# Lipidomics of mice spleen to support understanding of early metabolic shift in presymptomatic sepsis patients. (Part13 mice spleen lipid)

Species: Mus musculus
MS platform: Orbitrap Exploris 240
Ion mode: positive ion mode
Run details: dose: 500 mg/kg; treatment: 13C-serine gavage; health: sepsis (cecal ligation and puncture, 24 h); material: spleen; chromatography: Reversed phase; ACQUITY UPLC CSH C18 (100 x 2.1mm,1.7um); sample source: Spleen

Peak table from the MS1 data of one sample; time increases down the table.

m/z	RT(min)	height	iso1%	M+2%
1142.384	14.31	4.3e6	104	101
640.588	14.31	3.4e6	45	-
1157.393	14.31	3.2e6	77	66
645.543	14.31	3.1e6	50	-
1156.392	14.31	2.7e6	-	-
778.590	14.31	2.4e6	54	17
1116.514	14.31	1.6e6	53	-
1115.483	14.31	1.5e6	85	-
1115.194	14.31	1.4e6	119	-
1155.382	14.31	1.2e6	-	-
355.070	14.31	1.2e6	-	-
716.640	14.31	1.1e6	-	-
299.062	14.31	1.0e6	-	-
1141.367	14.31	7.4e5	-	-
1038.268	14.31	7.3e5	75	67
1037.269	14.31	6.5e5	-	-
666.604	14.32	2.3e6	37	16
671.559	14.32	1.7e6	43	-
661.518	14.32	1.1e6	68	-
1188.363	14.33	2.8e6	-	-
1186.358	14.33	2.2e6	102	-
950.285	14.33	8.3e5	77	50
687.533	14.33	5.7e5	-	-
765.522	14.33	4.5e5	-	-
786.640	14.33	3.6e5	-	-
744.593	14.34	2.3e6	60	18
1010.324	14.34	1.6e6	79	81
749.549	14.34	1.2e6	69	-
1281.303	14.34	1.0e6	111	79
1280.302	14.34	7.5e5	-	-
1160.285	14.34	7.4e5	-	-
772.622	14.34	4.7e5	65	-
1337.383	14.34	4.7e5	130	-
727.566	14.34	4.2e5	-	-
941.700	14.35	5.4e5	80	-
800.657	14.35	3.5e5	-	-
772.274	14.38	1.9e6	66	49
870.695	14.38	1.6e6	52	18
693.689	14.38	1.0e6	42	-
694.598	14.38	7.6e5	41	-
